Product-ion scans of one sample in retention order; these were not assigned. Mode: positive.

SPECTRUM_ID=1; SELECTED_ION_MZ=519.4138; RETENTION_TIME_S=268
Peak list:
501.354;100
519.419;40
361.327;34
182.153;26
59.072;17
199.182;17
195.036;4
59.063;2
$$$$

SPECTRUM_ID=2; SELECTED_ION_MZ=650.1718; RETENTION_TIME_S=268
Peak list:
477.054;100
650.169;83
135.063;74
539.066;63
326.962;41
555.102;38
388.982;30
197.078;21
539.105;12
633.470;10
403.035;10
599.832;10
479.029;7
469.041;6
555.087;6
388.953;4
615.156;4
$$$$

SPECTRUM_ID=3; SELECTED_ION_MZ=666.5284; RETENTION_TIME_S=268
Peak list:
666.527;100
631.491;55
613.476;41
337.276;27
648.503;20
491.372;19
351.252;18
507.361;14
227.130;13
515.405;12
435.346;12
277.215;9
507.380;8
339.289;6
519.418;5
613.511;5
147.119;4
505.372;4
648.493;3
613.523;3
611.445;3
556.400;3
506.345;3
275.212;3
263.237;3
439.343;3
393.226;3
649.451;2
631.532;2
608.454;2
606.417;2
531.401;2
493.055;2
441.372;2
435.385;2
295.221;2
$$$$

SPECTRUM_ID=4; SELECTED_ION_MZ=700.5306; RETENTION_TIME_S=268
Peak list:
631.496;100
682.522;58
596.423;38
493.384;33
339.284;33
682.469;29
313.274;27
580.525;21
562.110;21
337.279;16
531.399;15
511.401;15
227.128;13
339.304;12
665.484;11
613.486;11
559.464;11
59.069;10
184.071;9
479.372;7
659.267;6
133.099;5
531.413;5
131.087;5
400.983;4
83.089;4
217.023;3
$$$$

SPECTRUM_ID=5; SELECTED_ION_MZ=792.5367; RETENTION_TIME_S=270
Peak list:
774.560;100
184.073;77
758.564;73
651.514;34
185.078;16
617.510;14
740.510;12
407.317;10
775.537;10
618.408;9
757.559;9
758.607;8
757.534;7
756.551;7
732.494;7
774.497;7
575.340;7
775.574;6
734.515;5
716.514;4
603.464;4
497.356;3
293.213;3
756.579;3
186.088;3
633.497;3
629.463;3
617.547;3
607.576;3
$$$$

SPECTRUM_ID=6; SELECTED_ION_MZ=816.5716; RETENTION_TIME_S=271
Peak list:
816.571;100
184.074;18
798.561;15
782.567;10
780.552;1
813.993;1
728.480;1
639.500;1
185.077;1
657.506;1
799.573;1
505.354;1
$$$$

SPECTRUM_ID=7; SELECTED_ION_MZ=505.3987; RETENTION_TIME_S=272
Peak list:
505.393;100
59.065;13
445.371;10
361.270;5
417.376;5
179.073;3
445.342;3
427.357;3
217.122;2
385.347;2
333.284;2
187.110;2
308.308;2
203.113;2
277.184;1
487.382;1
173.133;1
149.134;1
429.374;1
427.341;1
229.118;1
195.042;1
163.148;1
149.116;1
$$$$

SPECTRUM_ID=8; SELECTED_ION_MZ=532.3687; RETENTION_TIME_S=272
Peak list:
195.036;100
355.071;48
116.969;12
532.373;10
266.998;9
134.980;5
515.156;5
73.052;3
$$$$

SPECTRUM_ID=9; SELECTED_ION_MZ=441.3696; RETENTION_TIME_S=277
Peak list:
441.373;100
423.369;31
123.115;17
376.186;15
121.105;10
81.073;10
109.108;10
137.065;9
423.320;8
187.155;8
125.119;6
203.182;5
149.094;5
95.086;4
233.145;3
67.062;2
$$$$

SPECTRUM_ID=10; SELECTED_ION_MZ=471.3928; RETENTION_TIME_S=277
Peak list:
471.392;100
453.388;59
187.091;13
411.033;8
270.241;5
281.053;3
187.081;3
$$$$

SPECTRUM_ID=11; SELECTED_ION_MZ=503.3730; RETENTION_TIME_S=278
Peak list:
503.370;100
307.301;19
443.352;11
415.038;8
401.335;5
289.293;5
467.392;4
137.060;4
193.082;4
167.073;4
281.071;3
133.104;3
233.122;3
475.372;3
81.078;2
485.365;2
195.032;2
83.085;2
69.072;2
461.368;1
425.335;1
415.354;1
55.056;1
149.135;1
$$$$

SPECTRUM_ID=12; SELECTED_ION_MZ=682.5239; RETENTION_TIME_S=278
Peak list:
682.516;100
613.478;22
337.277;11
529.384;9
622.310;9
631.494;9
227.128;9
493.391;8
547.401;7
383.241;6
351.254;6
507.375;5
491.368;4
647.464;4
547.445;3
566.262;3
665.509;3
664.476;3
267.157;2
435.340;2
510.184;2
217.017;2
488.390;2
293.201;2
277.217;2
339.286;2
333.236;2
515.403;2
629.505;2
171.099;1
509.180;1
505.386;1
493.370;1
472.389;1
622.420;1
93.075;1
$$$$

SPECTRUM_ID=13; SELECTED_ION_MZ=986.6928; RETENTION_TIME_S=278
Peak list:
986.691;100
659.451;27
951.653;18
293.211;9
933.638;3
641.443;3
969.665;2
968.682;2
829.542;2
275.202;1
983.509;1
367.251;1
969.702;1
950.677;1
643.455;1
933.670;1
545.352;1
792.197;1
837.550;1
968.634;1
$$$$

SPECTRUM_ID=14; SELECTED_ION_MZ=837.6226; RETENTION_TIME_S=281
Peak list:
643.290;100
217.017;25
819.572;14
362.278;10
361.274;10
820.519;6
543.362;4
820.597;3
802.589;3
802.532;3
$$$$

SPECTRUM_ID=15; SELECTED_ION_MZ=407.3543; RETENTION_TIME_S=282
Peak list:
407.353;100
141.055;25
389.333;11
347.333;9
195.048;7
125.059;5
389.357;5
319.299;5
371.298;4
159.119;4
175.113;3
179.109;3
371.329;2
155.017;2
137.059;2
67.062;2
165.089;2
161.128;2
287.206;1
99.047;1
196.038;1
149.024;1
109.102;1
$$$$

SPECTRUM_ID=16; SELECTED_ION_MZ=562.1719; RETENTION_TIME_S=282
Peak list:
389.050;100
467.098;78
562.173;15
329.013;4
407.064;4
451.068;2
$$$$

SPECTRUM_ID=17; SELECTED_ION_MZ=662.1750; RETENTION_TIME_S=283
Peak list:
509.182;100
453.122;79
477.053;51
400.981;51
489.055;48
555.102;37
621.315;33
223.053;32
662.180;28
279.113;25
565.243;23
462.990;17
551.080;17
539.067;16
135.065;16
271.204;14
397.069;11
551.058;11
197.078;11
567.113;10
335.175;10
241.064;9
343.068;9
215.142;8
645.155;7
326.961;7
377.084;6
627.153;5
621.344;5
205.048;5
401.007;4
193.045;4
281.130;4
241.195;3
453.148;3
477.078;2
$$$$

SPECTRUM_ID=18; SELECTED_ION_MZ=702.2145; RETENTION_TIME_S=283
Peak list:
355.071;100
371.102;99
429.089;77
702.213;73
445.120;68
341.018;49
281.052;34
223.064;28
266.999;24
667.176;21
297.083;20
207.032;8
519.139;7
315.094;6
685.188;5
147.066;4
651.144;3
503.109;3
463.130;3
73.050;3
359.028;3
415.037;3
149.045;3
221.083;3
299.061;2
$$$$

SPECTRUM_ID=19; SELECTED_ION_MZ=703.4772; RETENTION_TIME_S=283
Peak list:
356.071;100
372.102;92
355.070;91
430.089;82
371.102;78
446.121;77
429.088;48
341.018;47
342.019;47
445.120;42
668.176;37
281.052;36
223.064;30
266.999;30
282.052;27
297.082;18
267.999;16
224.064;14
298.083;14
207.033;11
520.138;8
686.185;6
652.141;6
208.033;5
315.093;5
73.050;5
147.066;4
316.093;4
504.109;4
149.045;4
359.027;3
464.131;3
360.030;3
221.084;3
416.037;3
519.135;2
$$$$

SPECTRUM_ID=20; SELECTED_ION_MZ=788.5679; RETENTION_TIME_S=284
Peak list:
337.273;100
771.519;25
770.543;12
770.593;9
753.517;8
603.535;7
532.314;5
599.490;4
770.498;4
735.509;3
313.269;3
493.355;3
184.071;2
521.377;2
491.306;2
$$$$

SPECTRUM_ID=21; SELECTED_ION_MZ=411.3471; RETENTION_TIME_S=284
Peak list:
217.018;100
411.346;46
99.080;3
123.124;2
$$$$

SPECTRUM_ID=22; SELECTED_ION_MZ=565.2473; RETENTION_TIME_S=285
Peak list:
371.055;100
195.036;27
565.245;21
329.007;13
509.183;10
310.998;6
453.124;5
268.949;4
116.969;4
279.114;4
223.054;3
353.042;2
$$$$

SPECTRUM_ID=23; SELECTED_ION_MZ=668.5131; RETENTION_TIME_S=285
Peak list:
430.089;100
668.507;85
429.090;44
341.019;41
623.323;39
342.019;38
395.246;29
356.068;25
479.375;23
627.315;18
355.072;17
493.389;15
369.225;11
222.085;7
652.148;7
148.064;6
207.031;6
73.050;5
281.049;5
651.479;5
633.497;5
147.064;5
467.376;5
266.997;5
221.083;4
474.363;4
511.197;4
446.123;4
325.991;4
622.310;4
650.480;3
359.035;3
239.095;3
295.107;3
401.994;3
467.393;3
$$$$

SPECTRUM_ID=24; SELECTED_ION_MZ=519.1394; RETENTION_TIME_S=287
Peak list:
281.049;100
415.037;70
519.134;53
265.024;37
326.971;32
147.066;20
503.123;15
299.058;14
503.099;13
221.082;3
$$$$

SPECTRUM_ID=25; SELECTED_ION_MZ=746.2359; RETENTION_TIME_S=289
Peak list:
746.241;100
59.064;10
356.098;2
355.074;2
573.008;1
60.086;1
239.151;1
728.440;1
728.523;1
$$$$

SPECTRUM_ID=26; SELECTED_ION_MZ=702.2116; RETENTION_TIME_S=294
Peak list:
702.213;100
371.102;66
355.070;61
445.120;47
429.089;42
341.017;27
281.052;20
223.063;17
267.000;13
667.172;12
297.083;10
519.143;6
207.033;4
315.094;3
463.134;2
685.202;2
359.032;2
503.105;2
73.049;2
147.066;2
221.083;2
149.047;2
700.007;2
415.035;2
685.181;1
324.984;1
$$$$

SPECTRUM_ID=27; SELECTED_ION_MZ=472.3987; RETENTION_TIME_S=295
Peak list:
432.359;100
437.364;67
166.062;26
339.288;7
167.069;5
455.374;4
71.092;3
173.116;3
$$$$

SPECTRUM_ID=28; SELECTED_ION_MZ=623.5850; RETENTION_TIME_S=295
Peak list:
605.477;100
623.580;98
293.213;29
313.275;26
563.350;24
367.245;21
545.359;17
286.252;16
507.398;15
337.273;12
605.380;10
227.130;10
59.064;9
587.457;9
563.319;9
535.390;7
339.276;7
547.520;7
467.367;7
438.366;7
349.236;6
195.139;6
509.389;5
479.355;5
311.226;4
145.101;4
562.343;4
547.507;4
239.235;4
483.386;4
446.364;3
184.077;3
367.260;3
135.140;3
275.196;3
229.142;2
$$$$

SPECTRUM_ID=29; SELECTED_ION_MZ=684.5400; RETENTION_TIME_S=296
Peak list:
684.534;100
615.502;20
227.128;13
493.383;12
339.285;10
494.393;10
495.393;9
633.512;9
385.250;9
383.241;8
509.385;8
341.304;7
351.257;6
549.424;6
384.245;6
649.491;5
495.417;5
59.065;4
543.440;4
293.212;3
437.371;3
393.259;3
135.115;3
535.396;3
517.431;3
439.371;2
367.234;2
667.527;2
631.483;2
277.212;2
277.227;2
153.092;2
151.109;2
543.418;2
495.434;2
193.120;2
$$$$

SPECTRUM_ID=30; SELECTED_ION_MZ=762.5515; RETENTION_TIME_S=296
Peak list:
762.545;100
573.485;40
629.477;20
465.284;15
293.210;12
435.309;11
745.518;9
727.507;6
591.492;4
631.486;4
745.557;4
727.128;3
702.514;3
744.494;3
744.535;3
184.074;2
493.385;2
478.302;2
760.115;2
491.297;2
704.522;2
195.045;1
517.304;1
506.339;1
603.501;1
538.358;1
492.372;1
483.352;1
482.357;1
452.333;1
727.115;1
709.483;1
702.429;1
311.251;1
$$$$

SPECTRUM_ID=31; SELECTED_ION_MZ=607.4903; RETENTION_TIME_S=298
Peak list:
607.487;100
589.483;93
351.255;40
313.276;32
277.217;14
547.359;10
217.015;6
590.341;5
227.127;5
411.341;4
125.068;3
259.206;3
151.111;3
93.071;3
483.363;2
173.138;2
435.263;2
107.084;2
99.086;2
171.104;2
135.118;2
$$$$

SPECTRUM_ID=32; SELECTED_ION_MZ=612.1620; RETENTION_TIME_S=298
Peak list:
355.071;100
281.052;71
297.082;62
371.101;50
223.068;31
595.138;26
267.009;12
373.070;10
465.980;10
207.033;10
535.975;8
501.054;8
355.106;7
266.997;6
73.058;2
$$$$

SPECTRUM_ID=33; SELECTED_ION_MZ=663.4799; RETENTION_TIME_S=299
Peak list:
663.479;100
575.395;13
469.385;9
478.055;8
401.991;6
645.461;6
469.330;5
490.051;4
552.073;3
217.020;3
507.360;3
201.046;3
464.016;3
135.061;3
533.382;3
407.275;2
477.053;2
661.407;2
661.306;2
540.063;2
394.279;1
369.226;1
351.199;1
315.197;1
313.269;1
507.376;1
407.250;1
400.986;1
385.952;1
136.061;1
568.108;1
203.031;1
451.379;1
198.057;1
342.020;1
575.361;1
$$$$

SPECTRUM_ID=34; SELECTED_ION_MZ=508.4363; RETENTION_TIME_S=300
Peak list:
508.433;100
463.378;22
445.365;16
177.094;2
427.352;2
251.212;2
506.822;2
252.213;1
417.355;1
123.081;1
177.087;1
149.139;1
402.984;1
71.087;1
74.092;1
59.066;1
$$$$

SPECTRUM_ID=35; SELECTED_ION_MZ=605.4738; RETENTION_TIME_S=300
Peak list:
605.475;100
293.211;22
545.365;16
217.020;8
587.451;5
411.052;4
564.331;4
564.314;3
275.209;3
349.227;2
527.344;2
527.371;2
195.040;1
191.093;1
411.066;1
545.319;1
483.301;1
$$$$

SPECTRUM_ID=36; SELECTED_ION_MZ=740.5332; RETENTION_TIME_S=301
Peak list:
740.526;100
705.530;30
581.404;20
449.294;19
589.474;14
411.312;14
722.493;13
491.420;10
599.518;9
351.250;8
184.079;8
277.213;8
465.359;6
723.534;5
722.559;5
479.387;5
599.496;5
427.306;4
680.449;4
355.281;4
597.486;4
330.289;4
283.155;4
465.376;3
738.193;3
662.474;3
161.124;3
271.161;3
147.123;3
581.432;3
521.374;2
455.332;2
179.144;2
71.087;2
491.403;2
227.120;2
$$$$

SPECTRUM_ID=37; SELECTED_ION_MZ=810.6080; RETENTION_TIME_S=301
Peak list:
810.601;100
775.569;25
537.338;13
605.476;10
293.212;6
483.366;6
792.592;5
616.172;5
793.588;4
184.073;4
519.329;3
227.129;3
757.553;3
625.518;3
467.372;1
587.464;1
759.551;1
757.578;1
591.502;1
775.629;1
792.544;1
677.495;1
465.360;1
277.216;1
808.006;1
481.345;1
367.252;1
752.516;1
313.274;1
505.381;1
623.476;1
793.516;1
774.573;1
501.311;1
451.268;1
421.267;1
$$$$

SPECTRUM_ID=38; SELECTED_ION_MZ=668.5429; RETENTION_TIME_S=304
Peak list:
668.546;100
615.496;58
633.516;42
339.289;26
351.251;22
227.129;17
533.422;16
517.427;14
437.361;13
550.450;9
493.392;6
509.381;6
277.217;5
650.522;4
295.220;4
151.111;3
265.251;3
651.501;2
337.281;2
229.142;2
179.160;2
615.537;2
259.202;2
509.412;2
479.337;2
475.373;2
147.118;1
171.101;1
353.267;1
179.141;1
107.086;1
651.472;1
$$$$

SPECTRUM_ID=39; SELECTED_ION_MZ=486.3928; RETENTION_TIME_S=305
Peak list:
444.382;100
427.348;52
180.102;35
165.090;18
138.092;15
416.397;11
166.094;10
164.071;10
401.332;8
417.374;8
468.394;7
484.815;6
205.124;6
445.358;5
189.094;5
468.376;5
484.851;4
246.155;4
307.296;3
67.056;3
149.018;3
217.027;3
203.118;3
110.108;3
$$$$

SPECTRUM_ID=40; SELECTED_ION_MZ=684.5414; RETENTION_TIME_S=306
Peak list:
684.540;100
615.497;29
339.289;19
351.252;17
493.388;14
633.508;13
437.363;9
517.422;8
227.127;7
549.411;5
649.508;3
277.216;3
229.144;3
533.421;3
509.386;2
535.399;2
367.249;2
631.491;2
293.210;2
587.497;1
184.073;1
495.387;1
385.255;1
682.368;1
507.399;1
265.253;1
171.099;1
532.409;1
179.142;1
494.382;1
531.405;1
353.267;1
561.415;1
135.117;1
95.086;1
151.111;1
$$$$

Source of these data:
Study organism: Homo sapiens/Rattus norvegicus
Method: QTOF positive mode
Study: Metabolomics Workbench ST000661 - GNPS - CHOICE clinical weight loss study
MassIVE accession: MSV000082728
